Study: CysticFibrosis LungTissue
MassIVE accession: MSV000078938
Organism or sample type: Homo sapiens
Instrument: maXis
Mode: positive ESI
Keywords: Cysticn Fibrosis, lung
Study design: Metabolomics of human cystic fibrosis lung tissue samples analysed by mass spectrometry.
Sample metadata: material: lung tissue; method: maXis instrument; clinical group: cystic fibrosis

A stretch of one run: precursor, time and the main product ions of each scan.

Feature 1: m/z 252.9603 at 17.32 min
100.995 ... 630
138.960 ... 740
140.916 ... 630
145.952 ... 562
146.959 ... 511
155.980 ... 562
158.928 ... 732
163.965 ... 809
167.912 ... 519
169.936 ... 1081
191.938 ... 792
192.947 ... 493
194.911 ... 995
196.922 ... 766
198.928 ... 2996
199.927 ... 706
200.926 ... 613
203.930 ... 826
208.944 ... 919
212.935 ... 979
213.926 ... 1124
214.918 ... 1013
216.940 ... 3821
216.975 ... 757
217.945 ... 919
221.921 ... 1047
222.923 ... 570
228.059 ... 511
230.929 ... 2119
232.982 ... 613
234.952 ... 10000
235.944 ... 1208
236.954 ... 570
239.939 ... 1038
242.075 ... 732
248.946 ... 519

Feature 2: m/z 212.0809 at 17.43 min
46.931 ... 490
88.961 ... 508
104.033 ... 508
106.963 ... 800
117.037 ... 490
124.974 ... 1334
125.986 ... 1626
126.042 ... 1024
133.980 ... 3193
135.975 ... 1024
139.051 ... 499
142.983 ... 1506
143.988 ... 490
145.014 ... 792
148.056 ... 516
152.955 ... 568
160.935 ... 508
161.063 ... 2452
163.965 ... 1583
165.973 ... 620
166.949 ... 775
172.965 ... 1437
173.935 ... 525
173.966 ... 835
174.073 ... 878
178.923 ... 499
181.011 ... 499
181.062 ... 490
182.069 ... 542
182.938 ... 766
183.078 ... 3613
184.961 ... 533
196.061 ... 499
196.968 ... 869
200.949 ... 817
212.081 ... 10000

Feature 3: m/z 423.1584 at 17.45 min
115.002 ... 417
145.014 ... 370
159.032 ... 632
159.109 ... 290
163.028 ... 295
189.043 ... 1189
207.053 ... 959
221.071 ... 323
228.107 ... 412
229.187 ... 351
233.071 ... 889
247.080 ... 543
251.079 ... 997
254.167 ... 290
259.091 ... 346
265.102 ... 454
277.097 ... 1985
278.110 ... 478
282.863 ... 426
298.366 ... 309
321.123 ... 1418
327.885 ... 346
335.142 ... 323
345.866 ... 300
350.165 ... 356
350.969 ... 318
351.886 ... 318
365.144 ... 552
376.860 ... 464
376.896 ... 290
398.872 ... 300
408.503 ... 309
420.696 ... 295
421.176 ... 726
421.652 ... 295
423.159 ... 10000

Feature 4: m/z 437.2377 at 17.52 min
143.124 ... 655
210.161 ... 666
223.930 ... 666
261.127 ... 801
268.845 ... 779
293.336 ... 666
303.820 ... 835
314.849 ... 959
321.330 ... 734
329.406 ... 655
334.862 ... 756
336.880 ... 722
346.893 ... 801
350.876 ... 869
357.859 ... 903
359.862 ... 677
367.217 ... 734
368.896 ... 779
369.228 ... 666
369.887 ... 779
374.826 ... 801
378.865 ... 2031
379.863 ... 1038
388.196 ... 734
396.869 ... 1456
398.741 ... 790
398.830 ... 655
411.788 ... 756
414.897 ... 1072
417.424 ... 677
420.822 ... 700
429.435 ... 655
432.936 ... 655
433.842 ... 745
434.819 ... 655
437.237 ... 10000

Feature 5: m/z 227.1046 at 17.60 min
132.925 ... 400
138.960 ... 452
139.051 ... 1055
145.022 ... 419
152.949 ... 315
155.926 ... 360
156.978 ... 793
159.912 ... 459
161.065 ... 826
163.029 ... 596
164.919 ... 432
166.959 ... 1317
167.953 ... 544
170.971 ... 432
174.983 ... 695
181.040 ... 249
182.936 ... 688
183.079 ... 439
184.967 ... 2274
186.954 ... 570
189.040 ... 341
190.983 ... 459
191.941 ... 662
200.939 ... 917
202.952 ... 262
205.088 ... 747
205.947 ... 452
207.054 ... 374
207.984 ... 374
209.955 ... 387
213.108 ... 380
214.939 ... 603
219.080 ... 315
223.943 ... 465
227.103 ... 10000

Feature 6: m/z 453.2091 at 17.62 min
158.058 ... 612
175.087 ... 500
270.850 ... 623
270.932 ... 582
312.879 ... 755
313.787 ... 684
321.839 ... 551
327.885 ... 806
348.860 ... 582
350.866 ... 561
353.218 ... 582
354.796 ... 592
357.802 ... 684
377.888 ... 602
379.389 ... 643
381.860 ... 1041
382.869 ... 551
387.870 ... 592
393.478 ... 684
395.120 ... 592
396.845 ... 541
398.347 ... 592
403.685 ... 602
406.150 ... 531
412.845 ... 582
414.171 ... 612
414.854 ... 959
415.856 ... 1214
417.836 ... 673
423.833 ... 653
427.520 ... 694
428.836 ... 602
432.870 ... 1010
434.301 ... 623
451.212 ... 724
453.211 ... 10000

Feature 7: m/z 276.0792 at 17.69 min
107.892 ... 492
134.939 ... 532
147.908 ... 476
170.960 ... 770
173.047 ... 524
180.953 ... 936
191.946 ... 452
193.022 ... 476
196.900 ... 492
198.933 ... 2952
198.962 ... 1580
200.909 ... 460
213.918 ... 920
214.921 ... 730
216.941 ... 3438
218.934 ... 651
230.938 ... 555
232.049 ... 452
232.924 ... 500
234.951 ... 10000
235.952 ... 627
236.069 ... 492
236.949 ... 1000
239.960 ... 603
240.107 ... 476
243.907 ... 468
243.948 ... 452
252.959 ... 1793
253.967 ... 571
254.059 ... 762
257.969 ... 2778
258.927 ... 460
258.979 ... 587
259.910 ... 468
261.924 ... 516
269.060 ... 476

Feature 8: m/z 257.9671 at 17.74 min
54.035 ... 823
72.925 ... 745
122.987 ... 784
124.973 ... 693
133.978 ... 1412
140.917 ... 1190
148.911 ... 784
155.933 ... 837
158.925 ... 2026
176.941 ... 1635
180.915 ... 1020
181.986 ... 980
194.905 ... 1046
198.930 ... 2915
199.931 ... 1372
201.076 ... 758
206.922 ... 771
208.928 ... 928
212.919 ... 1190
214.923 ... 745
216.941 ... 3411
217.938 ... 1321
218.929 ... 889
222.895 ... 941
222.938 ... 719
229.048 ... 797
230.936 ... 1594
232.935 ... 1177
234.954 ... 10000
235.944 ... 2000
236.934 ... 1163
239.946 ... 706
240.970 ... 784
248.943 ... 1726
252.953 ... 2157
254.976 ... 784

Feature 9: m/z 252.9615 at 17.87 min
72.998 ... 600
158.927 ... 1282
163.976 ... 661
168.919 ... 498
172.969 ... 671
174.976 ... 498
180.914 ... 478
182.937 ... 620
191.905 ... 580
194.900 ... 539
196.921 ... 610
198.930 ... 2522
199.944 ... 539
203.919 ... 468
210.929 ... 722
211.934 ... 783
212.925 ... 977
213.942 ... 519
214.076 ... 641
214.917 ... 773
216.940 ... 3328
217.935 ... 773
218.927 ... 753
221.923 ... 570
222.919 ... 600
230.931 ... 1373
231.931 ... 1078
232.938 ... 712
234.951 ... 10000
235.953 ... 1505
236.949 ... 844
239.939 ... 559
243.086 ... 580
248.946 ... 600
250.938 ... 895
252.962 ... 1536

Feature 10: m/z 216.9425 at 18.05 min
95.026 ... 1771
100.990 ... 1917
104.031 ... 950
113.036 ... 950
117.043 ... 837
126.043 ... 886
132.974 ... 822
134.943 ... 999
139.051 ... 5151
146.032 ... 822
158.924 ... 741
159.048 ... 950
161.067 ... 2463
161.958 ... 1063
164.922 ... 1659
168.054 ... 6748
170.969 ... 982
173.926 ... 966
174.986 ... 773
176.934 ... 741
177.039 ... 1031
181.027 ... 886
181.062 ... 6616
182.937 ... 918
183.963 ... 918
186.924 ... 805
189.040 ... 1337
190.066 ... 10000
191.936 ... 901
196.066 ... 757
200.952 ... 741
201.948 ... 822
202.950 ... 773
203.976 ... 1014
214.920 ... 724
215.130 ... 741

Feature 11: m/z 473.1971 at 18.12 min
143.083 ... 824
144.074 ... 824
216.924 ... 922
242.157 ... 824
265.145 ... 1006
281.889 ... 838
343.887 ... 936
366.178 ... 698
371.168 ... 684
379.727 ... 852
382.206 ... 838
384.158 ... 754
386.888 ... 950
395.872 ... 768
396.861 ... 1173
400.856 ... 880
403.813 ... 740
405.743 ... 908
406.460 ... 866
406.826 ... 1006
411.506 ... 922
414.894 ... 796
428.697 ... 1075
433.186 ... 838
433.825 ... 824
436.874 ... 796
439.471 ... 838
439.679 ... 824
441.850 ... 852
444.797 ... 796
450.892 ... 880
455.172 ... 796
456.200 ... 684
470.167 ... 712
471.237 ... 824
473.194 ... 10000

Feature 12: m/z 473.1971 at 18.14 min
151.031 ... 739
195.059 ... 449
203.097 ... 501
204.985 ... 563
213.116 ... 352
228.080 ... 554
229.159 ... 501
243.139 ... 589
281.903 ... 536
327.900 ... 528
341.870 ... 800
342.793 ... 589
349.696 ... 519
358.834 ... 704
362.095 ... 361
363.861 ... 545
365.349 ... 501
366.121 ... 519
368.874 ... 387
371.152 ... 431
380.855 ... 501
385.852 ... 414
390.789 ... 598
393.835 ... 466
409.138 ... 545
414.083 ... 563
430.868 ... 950
435.259 ... 554
443.136 ... 536
447.843 ... 484
449.287 ... 545
452.656 ... 686
462.715 ... 563
471.167 ... 396
471.476 ... 484
473.197 ... 10000
